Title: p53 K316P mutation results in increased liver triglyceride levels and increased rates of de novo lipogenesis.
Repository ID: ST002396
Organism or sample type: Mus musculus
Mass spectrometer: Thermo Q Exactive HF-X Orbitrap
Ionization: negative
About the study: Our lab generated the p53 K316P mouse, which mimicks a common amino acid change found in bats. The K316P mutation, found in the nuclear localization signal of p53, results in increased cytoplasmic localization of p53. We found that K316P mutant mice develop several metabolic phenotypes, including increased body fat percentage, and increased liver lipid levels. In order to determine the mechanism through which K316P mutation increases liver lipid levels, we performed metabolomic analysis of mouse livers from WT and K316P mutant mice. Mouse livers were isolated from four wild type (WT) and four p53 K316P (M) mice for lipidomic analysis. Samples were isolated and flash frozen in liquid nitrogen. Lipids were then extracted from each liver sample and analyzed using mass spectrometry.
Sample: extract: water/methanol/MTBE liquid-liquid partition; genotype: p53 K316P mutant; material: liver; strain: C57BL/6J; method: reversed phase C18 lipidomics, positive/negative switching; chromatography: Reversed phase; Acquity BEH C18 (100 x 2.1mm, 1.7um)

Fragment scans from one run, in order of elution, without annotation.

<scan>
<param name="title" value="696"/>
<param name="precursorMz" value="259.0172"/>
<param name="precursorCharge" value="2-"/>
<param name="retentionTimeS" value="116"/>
<mz>60.6635 112.9842 143.0105 154.9917 163.0172 171.0064 174.9997 190.9931 192.9888 211.0160 213.0139 214.0167 217.9538 218.9872 239.0131 257.0044 259.0174</mz>
<intensity>13 12 102 8 21 8 11 9 23 26 265 14 19 17 69 23 1000</intensity>
</scan>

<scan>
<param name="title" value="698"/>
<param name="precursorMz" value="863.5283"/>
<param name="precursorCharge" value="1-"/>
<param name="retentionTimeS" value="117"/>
<mz>60.9820 213.0141 302.2386 317.1816 388.9217 435.0188</mz>
<intensity>1000 881 829 455 480 504</intensity>
</scan>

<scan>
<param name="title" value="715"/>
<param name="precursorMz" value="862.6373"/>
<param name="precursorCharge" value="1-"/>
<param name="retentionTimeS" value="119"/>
<mz>60.9576 189.9814 213.0156 214.9072 238.0591</mz>
<intensity>244 125 241 1000 142</intensity>
</scan>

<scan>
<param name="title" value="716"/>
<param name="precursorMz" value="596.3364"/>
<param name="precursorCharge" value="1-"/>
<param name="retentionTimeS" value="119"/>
<mz>209.9537 280.9483 363.9132 511.8153 596.3350</mz>
<intensity>783 887 816 787 1000</intensity>
</scan>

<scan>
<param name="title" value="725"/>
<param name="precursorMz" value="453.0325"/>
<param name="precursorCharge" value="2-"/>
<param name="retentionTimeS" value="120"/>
<mz>60.8176 60.8207 61.7451 85.5449 110.7127 121.8219 123.0032 143.0103 168.5850 183.5552 213.0146 215.5827 215.6086 236.5459 245.7784 249.4429 453.0336</mz>
<intensity>84 157 76 71 81 73 75 196 80 73 528 171 325 88 78 87 1000</intensity>
</scan>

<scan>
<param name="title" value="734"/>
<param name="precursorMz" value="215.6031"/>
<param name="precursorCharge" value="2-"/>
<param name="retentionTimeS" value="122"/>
<mz>60.6321 60.6787 62.4563 80.6004 101.3039 122.8926 125.8718 128.9946 131.1909 156.2048 157.8620 166.9917 186.8965 194.9867 195.0053 218.9279</mz>
<intensity>124 111 117 131 115 363 1000 273 123 112 391 456 369 513 163 358</intensity>
</scan>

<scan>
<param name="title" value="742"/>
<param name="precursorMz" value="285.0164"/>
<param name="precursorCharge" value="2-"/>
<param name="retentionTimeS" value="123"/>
<mz>60.8104 85.0906 88.0897 99.2959 109.2268 149.0735 178.9924 215.6916 216.9894 244.9837 257.0215 264.9876 293.6523</mz>
<intensity>192 73 86 82 83 75 119 618 155 236 1000 376 88</intensity>
</scan>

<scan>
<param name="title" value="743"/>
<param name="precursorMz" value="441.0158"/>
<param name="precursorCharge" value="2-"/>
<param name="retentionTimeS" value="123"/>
<mz>50.1605 60.9720 60.9751 86.4361 120.2535 157.5538 209.6723 214.8584 441.0164</mz>
<intensity>49 82 84 48 50 53 52 534 1000</intensity>
</scan>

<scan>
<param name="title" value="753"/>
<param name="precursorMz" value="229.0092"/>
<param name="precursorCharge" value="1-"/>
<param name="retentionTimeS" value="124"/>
<mz>229.0090</mz>
<intensity>1000</intensity>
</scan>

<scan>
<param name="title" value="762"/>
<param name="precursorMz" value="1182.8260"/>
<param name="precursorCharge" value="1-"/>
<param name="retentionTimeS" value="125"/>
<mz>124.9418 197.1286 203.0868 215.0517</mz>
<intensity>145 213 131 1000</intensity>
</scan>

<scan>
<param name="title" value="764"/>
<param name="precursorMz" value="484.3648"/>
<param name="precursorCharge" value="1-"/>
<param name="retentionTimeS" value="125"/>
<mz>60.9802 60.9832 105.0423 125.0960 187.0969 214.8195 214.8406 302.1908 479.2323 484.3634</mz>
<intensity>61 99 68 793 1000 70 585 108 61 189</intensity>
</scan>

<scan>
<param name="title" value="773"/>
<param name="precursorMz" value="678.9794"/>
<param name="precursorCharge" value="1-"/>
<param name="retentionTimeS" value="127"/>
<mz>59.9564 60.9017 166.9915 215.1024 241.0778 269.9896 339.9280 446.3949</mz>
<intensity>141 236 477 1000 146 125 129 142</intensity>
</scan>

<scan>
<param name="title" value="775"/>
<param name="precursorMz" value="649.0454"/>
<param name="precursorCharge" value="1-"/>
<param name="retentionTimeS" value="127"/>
<mz>60.9811 60.9843 78.9837 177.9284 263.0704 267.0388 271.1779 435.0236 438.3860 649.0539</mz>
<intensity>297 178 200 204 160 195 232 221 211 1000</intensity>
</scan>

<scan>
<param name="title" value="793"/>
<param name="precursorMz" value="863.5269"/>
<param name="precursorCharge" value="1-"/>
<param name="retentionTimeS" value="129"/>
<mz>60.9822 154.8985 172.0883 213.0146 264.7335 302.2391 371.7177</mz>
<intensity>1000 390 433 886 419 864 366</intensity>
</scan>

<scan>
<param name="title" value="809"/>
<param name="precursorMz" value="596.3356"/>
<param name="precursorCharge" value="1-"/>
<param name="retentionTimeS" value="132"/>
<mz>56.0275 59.8890 99.0346 275.8365 521.4329</mz>
<intensity>728 838 821 874 1000</intensity>
</scan>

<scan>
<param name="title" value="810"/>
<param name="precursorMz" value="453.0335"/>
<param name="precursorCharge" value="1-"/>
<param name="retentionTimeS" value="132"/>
<mz>60.9493 81.1163 133.9754 143.0108 213.0137 214.9225 216.0523 227.2012 239.0111 344.9978 407.0326 453.0345</mz>
<intensity>167 75 76 219 393 700 86 165 113 85 85 1000</intensity>
</scan>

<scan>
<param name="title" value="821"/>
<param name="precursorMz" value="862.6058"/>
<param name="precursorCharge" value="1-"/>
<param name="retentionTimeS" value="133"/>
<mz>74.9159 90.9676 213.0130 218.8478 332.8237</mz>
<intensity>415 443 536 1000 430</intensity>
</scan>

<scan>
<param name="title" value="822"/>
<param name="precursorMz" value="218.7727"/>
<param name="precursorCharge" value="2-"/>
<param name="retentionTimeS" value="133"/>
<mz>51.6959 56.2212 60.6325 60.6354 69.6077 103.7086 132.9897 154.9918 170.9865 174.3362 178.9923 180.4111 190.9905 198.9819 198.9995</mz>
<intensity>217 241 260 261 232 186 320 315 583 233 854 269 360 1000 954</intensity>
</scan>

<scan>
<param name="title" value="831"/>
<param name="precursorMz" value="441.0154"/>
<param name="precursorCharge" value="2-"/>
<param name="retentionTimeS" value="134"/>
<mz>56.9244 59.5320 60.8099 76.4311 77.7578 80.7311 90.0566 170.5935 184.2107 215.6799 233.4172 371.9640 441.0175</mz>
<intensity>44 43 101 51 50 54 46 47 49 322 59 49 1000</intensity>
</scan>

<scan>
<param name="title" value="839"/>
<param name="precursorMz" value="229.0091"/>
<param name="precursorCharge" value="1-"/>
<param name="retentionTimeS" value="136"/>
<mz>229.0091</mz>
<intensity>1000</intensity>
</scan>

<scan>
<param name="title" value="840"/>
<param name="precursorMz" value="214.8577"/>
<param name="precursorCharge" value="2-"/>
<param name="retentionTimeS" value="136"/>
<mz>56.1430 60.6983 68.9952 71.2212 72.9589 81.4230 86.8369 97.3566 113.3226 114.3440 119.3189 122.8931 125.8726 128.9945 137.0047 153.1278 161.6934 166.9922 167.1969 186.8970 194.9872 195.0058 217.1621 217.1860</mz>
<intensity>161 269 183 165 191 190 185 173 159 187 178 966 374 373 173 249 203 565 224 861 1000 329 559 373</intensity>
</scan>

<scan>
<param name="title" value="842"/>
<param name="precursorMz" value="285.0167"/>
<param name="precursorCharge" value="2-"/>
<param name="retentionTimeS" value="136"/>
<mz>53.2729 60.8610 73.5054 92.9298 95.8526 111.3394 158.3000 215.3040 215.3300 216.9884 244.9816 257.0211 264.9896 299.0431</mz>
<intensity>86 170 82 84 91 83 95 369 259 195 167 1000 255 102</intensity>
</scan>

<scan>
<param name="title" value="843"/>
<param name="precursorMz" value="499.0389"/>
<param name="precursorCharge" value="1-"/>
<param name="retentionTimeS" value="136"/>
<mz>139.1121 149.8245 160.1413 201.1128 213.0133 412.1961 453.0331</mz>
<intensity>243 164 147 616 186 173 1000</intensity>
</scan>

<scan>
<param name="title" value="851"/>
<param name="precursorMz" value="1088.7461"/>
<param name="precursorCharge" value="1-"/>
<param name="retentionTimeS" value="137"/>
<mz>101.0701 121.8348 128.0127 143.1178 144.1020 155.0820 170.1873 186.1243 197.1289 215.0465 215.0707 282.1837 364.3856 371.7660 487.5192 731.5193</mz>
<intensity>178 130 136 289 178 251 132 223 451 224 1000 158 140 150 144 162</intensity>
</scan>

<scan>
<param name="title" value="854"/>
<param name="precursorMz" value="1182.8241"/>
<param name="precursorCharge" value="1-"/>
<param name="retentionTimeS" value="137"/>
<mz>114.8758 121.2151 203.4697 207.5414 215.2812 215.3068 398.1920 495.8896</mz>
<intensity>177 160 157 164 1000 311 198 192</intensity>
</scan>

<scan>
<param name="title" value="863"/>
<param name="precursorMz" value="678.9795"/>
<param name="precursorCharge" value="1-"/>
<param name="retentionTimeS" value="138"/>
<mz>50.9873 75.0783 166.9917 177.9943 217.0449 217.0688 224.9726 226.7811 263.2510 274.1108</mz>
<intensity>235 227 1000 201 544 309 208 217 228 219</intensity>
</scan>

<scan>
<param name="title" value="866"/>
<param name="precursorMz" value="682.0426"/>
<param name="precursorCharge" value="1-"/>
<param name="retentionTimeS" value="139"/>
<mz>60.0603 67.9831 84.0162 302.2301 453.0321 477.3775 563.4973 682.0450</mz>
<intensity>346 328 370 663 866 385 349 1000</intensity>
</scan>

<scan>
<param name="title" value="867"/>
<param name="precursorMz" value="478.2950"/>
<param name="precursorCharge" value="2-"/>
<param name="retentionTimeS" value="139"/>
<mz>60.8424 78.9580 106.7755 109.6034 205.3643 215.4123 215.4375 224.0695 253.2177 264.3480 302.2337 435.1363 460.9135</mz>
<intensity>82 59 45 52 54 81 265 64 1000 46 79 55 48</intensity>
</scan>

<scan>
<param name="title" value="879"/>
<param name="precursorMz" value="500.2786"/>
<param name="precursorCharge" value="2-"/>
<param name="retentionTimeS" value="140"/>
<mz>50.3808 52.9365 60.8599 60.8627 61.6037 65.1012 109.8509 215.3080 277.3058 303.2335</mz>
<intensity>109 100 206 115 107 110 116 759 114 1000</intensity>
</scan>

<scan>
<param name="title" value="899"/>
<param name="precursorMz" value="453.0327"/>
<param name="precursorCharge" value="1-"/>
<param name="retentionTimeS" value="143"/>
<mz>123.9639 143.0106 147.9025 205.2255 213.0138 227.2011 230.1407 299.8216 453.0342</mz>
<intensity>93 287 96 128 537 295 103 105 1000</intensity>
</scan>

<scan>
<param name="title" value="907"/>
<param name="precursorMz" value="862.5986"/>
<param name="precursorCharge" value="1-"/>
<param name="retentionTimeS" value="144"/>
<mz>60.9831 60.9862 80.0635 200.1900 213.0139 280.1282 282.9939 302.1930 462.6741 631.7577 703.6307</mz>
<intensity>720 555 382 477 1000 449 477 861 412 446 635</intensity>
</scan>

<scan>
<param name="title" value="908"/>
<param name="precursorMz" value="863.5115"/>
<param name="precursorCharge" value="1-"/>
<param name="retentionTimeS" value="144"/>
<mz>60.9833 156.1724 213.0140 222.7580 291.3018 299.0482 774.6348</mz>
<intensity>1000 423 918 398 451 430 550</intensity>
</scan>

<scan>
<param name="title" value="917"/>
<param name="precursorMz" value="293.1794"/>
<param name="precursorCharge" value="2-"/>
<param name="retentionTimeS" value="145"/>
<mz>60.9837 96.9590 193.1589 217.3117 229.0275 252.9881 272.9959 293.1791</mz>
<intensity>19 557 22 21 50 28 30 1000</intensity>
</scan>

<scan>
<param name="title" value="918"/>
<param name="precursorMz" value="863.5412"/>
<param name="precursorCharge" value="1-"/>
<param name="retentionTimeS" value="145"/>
<mz>213.0144 302.1963 542.7845</mz>
<intensity>1000 439 501</intensity>
</scan>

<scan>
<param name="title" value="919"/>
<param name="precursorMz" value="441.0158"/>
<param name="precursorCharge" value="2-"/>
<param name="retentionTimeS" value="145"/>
<mz>60.1192 96.9592 112.2304 142.3520 185.4958 215.6911 216.3962 224.9230 282.2028 441.0163</mz>
<intensity>46 66 53 48 48 302 46 46 46 1000</intensity>
</scan>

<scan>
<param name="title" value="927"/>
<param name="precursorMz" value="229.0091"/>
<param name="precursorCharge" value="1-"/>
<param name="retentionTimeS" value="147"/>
<mz>229.0090</mz>
<intensity>1000</intensity>
</scan>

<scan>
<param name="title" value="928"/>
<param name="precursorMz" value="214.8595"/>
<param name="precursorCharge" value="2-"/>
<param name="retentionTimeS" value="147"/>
<mz>57.9731 60.8611 61.2991 66.0944 66.4318 79.2920 96.9591 97.6327 98.1207 122.8935 125.8715 128.9946 153.1281 156.0482 166.9920 173.4500 177.2242 186.8973 194.9875 195.0059 197.1187</mz>
<intensity>175 405 194 192 187 186 191 201 193 475 200 252 199 171 787 173 182 447 1000 265 283</intensity>
</scan>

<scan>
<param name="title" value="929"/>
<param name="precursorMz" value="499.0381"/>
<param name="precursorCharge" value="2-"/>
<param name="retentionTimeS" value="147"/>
<mz>51.6437 60.9842 60.9873 79.2490 111.6483 131.3853 213.0132 302.1896 375.9011 379.3765 438.9792 453.0327</mz>
<intensity>136 352 179 153 149 179 227 307 166 168 196 1000</intensity>
</scan>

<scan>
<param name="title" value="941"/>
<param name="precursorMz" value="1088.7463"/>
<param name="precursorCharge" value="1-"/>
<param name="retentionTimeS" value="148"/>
<mz>101.0708 107.8606 155.0812 168.9193 197.1289 252.7384 256.2032 467.7434 737.3742 1050.5656</mz>
<intensity>412 378 668 379 1000 404 425 495 430 537</intensity>
</scan>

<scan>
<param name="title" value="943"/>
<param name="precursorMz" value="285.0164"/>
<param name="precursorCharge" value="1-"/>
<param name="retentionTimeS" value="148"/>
<mz>150.0769 213.0119 216.9884 244.9836 257.0216 264.9889</mz>
<intensity>67 66 131 159 1000 189</intensity>
</scan>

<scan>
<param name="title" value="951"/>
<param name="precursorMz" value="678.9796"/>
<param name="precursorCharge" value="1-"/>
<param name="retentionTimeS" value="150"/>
<mz>105.8856 166.9920 217.0394 217.0638 270.1285</mz>
<intensity>249 1000 498 802 259</intensity>
</scan>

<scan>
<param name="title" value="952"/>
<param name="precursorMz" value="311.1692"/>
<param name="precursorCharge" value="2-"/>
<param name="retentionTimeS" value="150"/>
<mz>54.6056 60.8446 89.4355 89.6340 109.5254 113.7291 173.4037 178.6899 183.0121 215.4388 250.9947 290.9873 311.1692 323.9145</mz>
<intensity>12 23 11 13 12 11 13 12 96 90 17 50 1000 13</intensity>
</scan>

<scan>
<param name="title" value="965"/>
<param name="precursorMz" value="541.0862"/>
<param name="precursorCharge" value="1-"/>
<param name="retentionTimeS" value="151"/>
<mz>60.8992 87.9380 101.9197 213.0144 215.1097 295.8096 296.7506 384.8442 497.0969 516.8774</mz>
<intensity>258 123 106 704 840 160 163 129 1000 129</intensity>
</scan>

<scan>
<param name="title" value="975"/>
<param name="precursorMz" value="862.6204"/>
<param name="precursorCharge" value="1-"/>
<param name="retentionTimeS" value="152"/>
<mz>60.9827 127.0996 213.0128 294.8041 651.1789</mz>
<intensity>1000 459 974 587 419</intensity>
</scan>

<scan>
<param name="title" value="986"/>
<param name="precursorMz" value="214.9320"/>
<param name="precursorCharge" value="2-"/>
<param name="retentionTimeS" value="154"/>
<mz>54.2305 60.8218 112.9844 116.9943 119.4730 122.8929 125.8716 128.9946 155.4343 166.9919 186.8963 194.9869 195.0053 227.8228</mz>
<intensity>157 267 289 221 151 528 256 317 170 773 615 1000 331 181</intensity>
</scan>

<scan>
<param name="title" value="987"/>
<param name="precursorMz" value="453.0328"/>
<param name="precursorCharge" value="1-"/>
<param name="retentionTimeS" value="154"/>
<mz>55.0642 65.8925 143.0105 175.1145 213.0148 239.0111 302.1960 453.0346</mz>
<intensity>89 76 169 74 358 86 123 1000</intensity>
</scan>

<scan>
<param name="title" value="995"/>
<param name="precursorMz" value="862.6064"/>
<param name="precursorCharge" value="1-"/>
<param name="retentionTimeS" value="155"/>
<mz>60.9822 60.9853 64.8968 188.2003 203.9893 213.0136 507.4591</mz>
<intensity>550 800 382 438 447 1000 409</intensity>
</scan>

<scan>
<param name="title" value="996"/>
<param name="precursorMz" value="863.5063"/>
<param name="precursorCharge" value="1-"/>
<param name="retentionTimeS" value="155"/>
<mz>60.9855 72.0456 134.9401 148.9135 213.0135 218.9999 257.8669 446.0389 556.5381 730.5123 738.0657 794.2342</mz>
<intensity>1000 456 390 349 694 395 381 504 388 479 401 435</intensity>
</scan>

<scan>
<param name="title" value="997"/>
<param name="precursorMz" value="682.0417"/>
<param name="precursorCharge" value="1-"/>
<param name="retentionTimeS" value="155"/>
<mz>60.9814 213.0151 453.0305 459.1701 473.9077 682.0451</mz>
<intensity>548 810 1000 406 465 470</intensity>
</scan>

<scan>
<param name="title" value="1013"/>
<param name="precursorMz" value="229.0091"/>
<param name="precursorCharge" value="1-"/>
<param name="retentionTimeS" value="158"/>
<mz>229.0091</mz>
<intensity>1000</intensity>
</scan>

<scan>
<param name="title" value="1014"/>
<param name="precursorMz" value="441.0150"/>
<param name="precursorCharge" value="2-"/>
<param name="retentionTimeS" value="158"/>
<mz>60.6915 62.3182 69.8950 84.5642 89.7997 92.8050 96.9589 166.9314 193.7130 217.3417 406.3099 441.0165</mz>
<intensity>85 53 52 54 56 52 123 48 53 210 51 1000</intensity>
</scan>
